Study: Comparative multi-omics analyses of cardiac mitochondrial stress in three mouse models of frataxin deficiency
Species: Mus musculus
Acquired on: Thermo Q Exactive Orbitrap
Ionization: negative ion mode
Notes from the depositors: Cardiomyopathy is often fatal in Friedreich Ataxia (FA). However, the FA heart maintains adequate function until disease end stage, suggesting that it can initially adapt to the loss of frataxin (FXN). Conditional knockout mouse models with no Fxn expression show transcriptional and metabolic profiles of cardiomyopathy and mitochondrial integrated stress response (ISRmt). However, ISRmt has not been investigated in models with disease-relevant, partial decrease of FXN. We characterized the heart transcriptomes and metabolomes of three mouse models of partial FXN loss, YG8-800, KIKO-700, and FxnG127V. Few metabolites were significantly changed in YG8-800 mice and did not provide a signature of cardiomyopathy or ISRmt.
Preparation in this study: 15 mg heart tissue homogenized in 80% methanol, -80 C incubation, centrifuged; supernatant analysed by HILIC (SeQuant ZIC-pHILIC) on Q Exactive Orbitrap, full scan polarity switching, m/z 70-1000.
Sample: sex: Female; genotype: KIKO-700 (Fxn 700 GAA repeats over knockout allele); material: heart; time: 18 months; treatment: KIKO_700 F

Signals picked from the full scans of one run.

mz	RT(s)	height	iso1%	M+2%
278.055	467	3.7e4	-	-
154.026	467	3.6e4	-	-
305.023	467	3.2e4	-	-
283.078	467	2.4e4	-	-
209.989	467	2.3e4	-	-
261.041	467	2.1e4	-	-
94.981	467	1.8e4	-	-
149.043	467	1.5e4	-	-
138.002	467	1.5e4	-	-
165.077	467	1.4e4	-	-
290.055	469	4.0e4	-	-
103.012	469	3.3e4	-	-
194.955	469	3.2e4	-	-
209.066	469	2.3e4	-	-
282.119	469	2.3e4	-	-
256.019	469	2.1e4	-	-
367.088	469	2.1e4	-	-
188.035	469	2.1e4	-	-
312.112	469	2.0e4	-	-
210.983	470	1.1e5	-	-
230.047	470	7.6e4	-	-
103.068	470	2.1e4	-	-
262.995	470	1.6e4	-	-
113.989	470	1.5e4	-	-
306.033	471	5.0e4	-	-
388.036	471	3.1e4	-	-
233.022	471	3.1e4	-	-
372.058	471	2.1e4	-	-
119.039	471	2.0e4	-	-
338.998	471	1.9e4	-	-
177.048	471	1.8e4	-	-
206.002	471	1.8e4	-	-
119.031	471	1.7e4	-	-
109.007	472	5.7e4	-	-
128.038	472	4.5e4	-	-
149.989	472	3.8e4	-	-
128.040	472	2.0e4	-	-
204.000	472	2.0e4	-	-
174.012	472	1.9e4	-	-
179.014	472	1.6e4	-	-
119.025	472	1.3e4	-	-
160.061	474	1.4e5	-	-
220.996	474	4.2e4	-	-
356.964	474	1.7e4	-	-
114.030	474	1.6e4	-	-
163.999	474	1.5e4	-	-
277.144	474	1.3e4	-	-
429.050	474	1.3e4	-	-
243.062	476	1.3e5	-	-
150.042	476	4.0e4	-	-
125.900	476	2.0e4	-	-
145.041	476	1.6e4	-	-
144.981	476	1.6e4	-	-
523.020	476	1.5e4	-	-
153.055	476	1.4e4	-	-
405.002	478	2.5e4	-	-
130.014	478	2.1e4	-	-
187.001	478	1.9e4	-	-
144.045	478	1.8e4	-	-
158.126	478	1.4e4	-	-
187.034	479	3.2e4	-	-
445.602	479	2.2e4	-	-
301.980	479	2.2e4	-	-
447.034	479	2.2e4	-	-
283.041	479	1.8e4	-	-
133.041	479	1.6e4	-	-
232.046	479	1.6e4	-	-
171.015	480	7.7e4	-	-
280.067	480	3.9e4	-	-
89.046	481	1.3e5	-	-
262.048	481	3.5e4	-	-
139.033	481	2.8e4	-	-
148.980	481	2.5e4	-	-
313.051	481	2.4e4	-	-
300.112	481	2.3e4	-	-
187.048	483	1.4e5	19	-
89.140	483	9.3e4	-	-
94.030	483	3.9e4	-	-
89.007	484	8.8e4	-	-
359.027	484	7.3e4	-	-
263.040	484	7.1e4	-	-
217.011	484	4.7e4	-	-
154.026	484	3.5e4	-	-
373.060	484	3.4e4	-	-
222.969	484	3.2e4	-	-
174.002	485	6.2e4	-	-
121.944	485	3.7e4	-	-
190.026	485	3.6e4	-	-
217.083	485	1.7e4	-	-
126.998	486	1.0e5	-	-
389.037	486	6.5e4	-	-
176.035	486	6.2e4	-	-
343.049	486	5.1e4	-	-
233.078	486	5.0e4	-	-
143.046	486	4.4e4	-	-
269.054	486	3.6e4	-	-
203.014	486	2.4e4	-	-
208.054	486	1.3e4	-	-
293.033	488	7.0e4	-	-
115.021	489	1.4e5	-	-
146.082	489	8.7e4	-	-
465.023	489	1.5e4	-	-
89.229	490	4.5e4	-	-
463.012	490	3.9e4	-	-
389.025	490	3.6e4	-	-
260.072	490	1.8e4	-	-
146.983	491	8.9e4	-	-
88.820	491	7.6e4	-	-
281.051	491	6.9e4	-	-
128.072	491	5.9e4	-	-
101.061	491	4.5e4	-	-
114.024	491	4.0e4	-	-
293.055	491	2.0e4	-	-
187.049	492	1.0e5	-	-
119.947	492	9.7e4	-	-
172.031	494	6.9e4	-	-
94.990	494	5.3e4	-	-
296.073	494	4.6e4	-	-
232.037	494	4.0e4	-	-
133.031	494	1.6e4	-	-
329.016	495	9.5e4	-	-
313.039	495	7.1e4	-	-
381.009	495	6.8e4	-	-
89.049	495	5.4e4	-	-
411.019	495	3.6e4	-	-
90.005	495	3.0e4	-	-
255.108	495	3.0e4	-	-
186.992	496	5.8e4	-	-
285.094	496	4.4e4	-	-
136.891	496	2.9e4	-	-
174.012	496	2.8e4	-	-
201.053	497	9.6e4	-	-
292.031	497	3.3e4	-	-
456.995	497	2.6e4	-	-
181.025	497	2.6e4	-	-
89.140	499	6.2e4	-	-
203.050	499	3.7e4	-	-
200.020	499	3.0e4	-	-
299.092	500	5.5e4	-	-
225.098	500	3.7e4	-	-
229.997	500	3.2e4	-	-
148.015	500	3.1e4	-	-
201.049	500	2.1e4	-	-
125.045	500	1.8e4	-	-
228.000	501	8.2e4	-	-
198.074	501	5.8e4	-	-
274.061	501	4.1e4	-	-
118.005	501	3.3e4	-	-
236.992	501	2.1e4	-	-
228.072	501	2.0e4	-	-
192.066	501	2.0e4	-	-
138.031	502	4.5e4	-	-
203.029	502	3.3e4	-	-
182.009	502	2.8e4	-	-
239.140	502	2.2e4	-	-
199.170	502	2.1e4	-	-
211.036	502	2.0e4	-	-
356.063	502	2.0e4	-	-
209.989	502	1.9e4	-	-
227.015	502	1.7e4	-	-
364.087	504	5.3e4	-	-
258.083	504	4.4e4	-	-
431.586	504	3.7e4	-	-
143.021	504	3.3e4	-	-
163.003	504	2.7e4	-	-
202.072	504	1.7e4	-	-
246.981	504	1.7e4	-	-
178.978	505	2.7e4	-	-
440.073	505	2.5e4	-	-
117.069	505	2.4e4	-	-
201.113	505	1.8e4	-	-
154.062	505	1.8e4	-	-
256.068	506	4.1e4	-	-
318.061	506	3.0e4	-	-
150.042	506	2.9e4	-	-
176.046	506	2.6e4	-	-
354.048	506	2.5e4	-	-
208.061	506	2.2e4	-	-
256.996	506	2.0e4	-	-
234.033	506	1.8e4	-	-
203.103	506	1.8e4	-	-
205.025	506	1.6e4	-	-
284.267	506	1.4e4	-	-
253.031	507	1.5e5	10	-
217.083	507	1.4e5	-	-
88.012	507	2.4e4	-	-
234.098	507	2.4e4	-	-
162.077	507	2.2e4	-	-
85.004	507	1.9e4	-	-
72.009	507	1.5e4	-	-
163.999	507	1.5e4	-	-
145.025	507	1.5e4	-	-
142.998	509	1.2e5	-	-
220.996	509	6.1e4	-	-
89.140	509	4.8e4	-	-
149.988	509	3.7e4	-	-
202.029	509	3.6e4	-	-
255.012	509	2.0e4	-	-
338.070	509	1.6e4	-	-
138.031	510	4.6e4	-	-
345.080	510	3.4e4	-	-
211.082	510	3.2e4	-	-
272.045	510	2.1e4	-	-
172.025	510	2.1e4	-	-
216.087	510	1.7e4	-	-
144.038	510	1.5e4	-	-
89.115	510	1.5e4	-	-
367.061	510	1.3e4	-	-
154.025	511	3.5e4	-	-
256.019	511	2.6e4	-	-
121.004	511	2.5e4	-	-
686.140	511	2.3e4	-	-
192.990	511	2.0e4	-	-
92.032	511	2.0e4	-	-
263.015	511	1.9e4	-	-
149.035	511	1.8e4	-	-
237.091	512	4.8e4	-	-
325.041	512	3.9e4	-	-
168.066	512	2.3e4	-	-
125.900	512	2.2e4	-	-
195.933	512	1.9e4	-	-
293.038	512	1.8e4	-	-
225.994	512	1.3e4	-	-
147.066	514	1.2e5	-	-
169.017	514	1.1e5	-	-
204.000	514	6.9e4	-	-
237.008	514	3.8e4	-	-
139.999	514	2.6e4	-	-
187.038	514	2.3e4	-	-
133.041	514	2.1e4	-	-
304.036	514	2.0e4	-	-
311.990	514	1.8e4	-	-
173.118	514	1.4e4	-	-
197.045	514	1.3e4	-	-
152.023	515	7.3e4	-	-
213.013	515	7.3e4	-	-
320.062	515	4.6e4	-	-
286.024	515	3.9e4	-	-
130.039	515	3.6e4	-	-
263.117	515	2.8e4	-	-
128.040	515	2.8e4	-	-
108.020	515	2.6e4	-	-
177.967	515	1.6e4	-	-
292.041	515	1.4e4	-	-
375.040	515	1.4e4	-	-
219.977	516	1.4e5	-	-
213.124	516	6.0e4	-	-
309.015	516	5.2e4	-	-
302.051	516	5.0e4	-	-
228.084	516	3.1e4	-	-
128.030	516	3.0e4	-	-
198.090	516	2.0e4	-	-
185.994	516	2.0e4	-	-
87.045	516	1.8e4	-	-
243.062	516	1.2e4	-	-
210.038	517	6.7e4	-	-
223.138	517	3.7e4	-	-
189.031	517	3.6e4	-	-
280.068	517	3.4e4	-	-
303.059	517	3.2e4	-	-
270.047	517	2.8e4	-	-
159.102	517	2.2e4	-	-
368.027	517	2.1e4	-	-
377.966	517	2.0e4	-	-
139.023	517	1.7e4	-	-
290.136	517	1.7e4	-	-
152.071	517	1.3e4	-	-
359.014	518	7.3e4	17	-
222.952	518	2.9e4	-	-
96.987	518	2.5e4	-	-
285.026	518	2.4e4	-	-
218.999	518	2.0e4	-	-
181.009	518	1.6e4	-	-
115.023	518	1.5e4	-	-
277.144	518	1.4e4	-	-
374.992	520	5.5e4	-	-
301.980	520	5.2e4	-	-
286.003	520	3.0e4	-	-
300.009	520	2.3e4	-	-
361.989	520	2.0e4	-	-
383.983	520	1.9e4	-	-
284.030	520	1.9e4	-	-
185.118	520	1.7e4	-	-
172.098	520	1.6e4	-	-
151.034	520	1.6e4	-	-
217.013	520	1.5e4	-	-
188.035	520	1.5e4	-	-
150.000	521	4.2e4	-	-
143.991	522	1.3e5	-	-
97.029	522	1.6e4	-	-
94.972	523	1.0e5	-	-
155.010	523	9.6e4	-	-
460.111	523	2.0e4	-	-
195.044	525	6.6e4	-	-
141.011	525	2.0e4	-	-
211.036	525	1.7e4	-	-
312.131	525	1.6e4	-	-
153.055	525	1.5e4	-	-
429.050	525	1.5e4	-	-
341.016	525	1.4e4	-	-
283.078	525	1.3e4	-	-
186.002	526	2.2e4	-	-
223.093	527	1.5e5	-	-
127.001	527	8.0e4	-	-
116.934	527	3.6e4	-	-
187.010	527	2.5e4	-	-
128.039	527	1.8e4	-	-
166.026	527	1.6e4	-	-
189.088	527	1.5e4	-	-
119.025	527	1.4e4	-	-
302.122	528	1.2e5	13	-
187.109	528	5.0e4	-	-
190.026	528	2.8e4	-	-
347.025	528	2.0e4	-	-
72.009	528	1.9e4	-	-
278.077	528	1.9e4	-	-
196.061	528	1.8e4	-	-
179.014	528	1.7e4	-	-
116.043	528	1.7e4	-	-
162.056	528	1.5e4	-	-
206.103	530	1.5e5	10	-
183.027	530	6.3e4	-	-
362.130	530	4.5e4	-	-
99.045	530	4.1e4	-	-
379.244	530	3.4e4	-	-
125.900	530	2.9e4	-	-
225.055	530	2.7e4	-	-
703.433	530	2.2e4	-	-
154.037	530	2.0e4	-	-
243.036	530	1.9e4	-	-
624.331	530	1.6e4	-	-
191.035	530	1.5e4	-	-
156.001	530	1.4e4	-	-
197.056	530	1.4e4	-	-
138.002	530	1.3e4	-	-
542.329	531	8.0e4	31	-
250.129	531	7.5e4	-	-
180.033	531	4.9e4	-	-
187.072	531	4.5e4	-	-
540.349	531	3.8e4	-	-
189.051	531	3.8e4	-	-
217.119	531	2.0e4	-	-
222.098	531	1.8e4	-	-
299.091	532	7.8e4	-	-
201.088	532	4.0e4	-	-
144.103	532	3.7e4	-	-
544.308	532	2.9e4	-	-
300.143	532	2.1e4	-	-
539.213	532	1.7e4	-	-
177.048	532	1.4e4	-	-
193.062	532	1.4e4	-	-
131.054	532	1.4e4	-	-
145.041	532	1.3e4	-	-
226.012	533	1.3e5	-	-
154.025	533	3.8e4	-	-
228.009	533	3.6e4	-	-
182.013	533	3.2e4	-	-
171.077	533	3.1e4	-	-
175.025	533	2.6e4	-	-
110.001	533	2.5e4	-	-
171.041	533	2.4e4	-	-
132.066	533	2.1e4	-	-
174.012	533	2.1e4	-	-
109.008	533	1.9e4	-	-
518.284	533	1.8e4	-	-
113.989	533	1.7e4	-	-
83.014	533	1.6e4	-	-
170.082	533	1.4e4	-	-
463.227	533	1.3e4	-	-
190.036	534	1.5e5	-	-
209.030	534	6.7e4	-	-
169.098	534	5.6e4	-	-
207.044	534	2.3e4	-	-
204.124	534	2.0e4	-	-
160.061	534	1.9e4	-	-
128.018	534	1.8e4	-	-
85.004	534	1.8e4	-	-
221.116	534	1.8e4	-	-
195.041	534	1.5e4	-	-
133.014	536	3.8e4	-	-
130.014	536	3.8e4	-	-
100.012	536	1.5e4	-	-
343.187	537	7.7e4	-	-
341.171	537	7.0e4	-	-
378.108	537	5.9e4	-	-
198.090	537	5.3e4	-	-
259.013	537	3.9e4	-	-
281.107	537	3.4e4	-	-
308.115	537	3.3e4	-	-
208.119	537	2.7e4	-	-
263.097	537	2.6e4	-	-
423.175	537	2.6e4	-	-
129.970	537	2.5e4	-	-
201.113	537	2.1e4	-	-
173.057	537	2.1e4	-	-
119.039	537	2.1e4	-	-
128.040	537	2.0e4	-	-
460.111	537	2.0e4	-	-
502.277	537	1.8e4	-	-
256.059	537	1.7e4	-	-
